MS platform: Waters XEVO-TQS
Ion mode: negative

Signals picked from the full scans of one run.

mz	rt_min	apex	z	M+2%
762.930	5.37	3.3e6	-	-
221.604	5.37	2.8e6	-	-
119.913	5.37	2.5e6	-	-
763.890	5.37	2.4e6	-	-
215.072	5.37	2.4e6	-	-
763.570	5.37	2.3e6	-	-
296.906	5.37	2.2e6	-	-
226.854	5.37	2.1e6	-	-
60.738	5.37	2.0e6	-	-
498.269	5.40	1.7e7	-	-
498.333	5.40	1.4e7	-	-
498.973	5.40	9.0e6	-	-
762.418	5.40	5.1e6	-	-
762.546	5.40	4.9e6	-	-
763.122	5.40	4.8e6	-	-
762.482	5.40	4.5e6	-	-
224.037	5.40	4.0e6	-	-
763.058	5.40	4.0e6	-	-
762.098	5.40	3.9e6	-	-
763.250	5.40	3.6e6	-	-
763.634	5.40	3.6e6	-	-
764.338	5.40	3.0e6	-	-
125.997	5.40	2.9e6	-	-
225.318	5.40	2.9e6	-	-
292.551	5.40	2.2e6	-	-
123.755	5.40	2.1e6	-	-
764.018	5.40	2.0e6	-	-
313.297	5.40	1.8e6	-	-
788.089	5.40	1.8e6	-	-
223.653	5.44	4.4e6	-	-
203.930	5.44	4.1e6	-	-
225.574	5.44	2.5e6	-	-
172.616	5.44	2.3e6	-	-
224.165	5.44	2.2e6	-	-
834.310	5.44	2.2e6	-	-
125.548	5.44	2.1e6	-	-
292.295	5.44	1.9e6	-	-
763.698	5.44	1.7e6	-	-
498.589	5.47	1.4e7	-	-
499.422	5.47	7.7e6	-	-
531.241	5.47	4.8e6	-	-
203.674	5.47	3.5e6	-	-
221.924	5.47	2.9e6	-	-
764.402	5.47	2.8e6	-	-
221.796	5.47	2.6e6	-	-
311.376	5.47	2.3e6	-	-
123.819	5.47	2.2e6	-	-
288.902	5.47	1.9e6	-	-
315.282	5.47	1.8e6	-	-
291.143	5.51	8.1e6	-	-
762.610	5.51	5.0e6	-	-
205.659	5.51	4.7e6	-	-
206.043	5.51	4.3e6	-	-
204.058	5.51	4.0e6	-	-
225.766	5.51	3.5e6	-	-
203.482	5.51	3.5e6	-	-
206.171	5.51	3.4e6	-	-
221.860	5.51	3.2e6	-	-
206.107	5.51	3.2e6	-	-
764.082	5.51	2.6e6	-	-
310.864	5.51	2.4e6	-	-
222.116	5.51	2.4e6	-	-
314.898	5.51	2.4e6	-	-
221.347	5.51	2.1e6	-	-
738.411	5.51	2.1e6	-	-
226.790	5.51	1.7e6	-	-
291.207	5.54	7.0e6	-	-
291.079	5.54	6.7e6	-	-
291.399	5.54	6.5e6	-	-
290.695	5.54	6.4e6	-	-
290.951	5.54	6.4e6	-	-
291.335	5.54	6.1e6	-	-
290.887	5.54	5.9e6	-	-
290.823	5.54	5.2e6	-	-
212.767	5.54	5.2e6	-	-
290.630	5.54	5.0e6	-	-
290.759	5.54	4.8e6	-	-
291.463	5.54	4.5e6	-	-
205.723	5.54	4.1e6	-	-
223.717	5.54	4.0e6	-	-
223.589	5.54	3.9e6	-	-
291.527	5.54	3.7e6	-	-
223.397	5.54	3.5e6	-	-
281.090	5.54	2.9e6	-	-
223.333	5.54	2.7e6	-	-
280.834	5.54	2.6e6	-	-
292.487	5.54	2.6e6	-	-
292.359	5.54	2.5e6	-	-
214.880	5.54	2.1e6	-	-
316.115	5.54	1.7e6	-	-
291.015	5.57	7.1e6	-	-
291.271	5.57	7.0e6	-	-
223.845	5.57	5.0e6	-	-
223.781	5.57	4.9e6	-	-
223.525	5.57	4.6e6	-	-
223.909	5.57	3.5e6	-	-
292.936	5.57	3.4e6	-	-
222.052	5.57	3.1e6	-	-
834.438	5.57	3.1e6	-	-
225.958	5.57	3.1e6	-	-
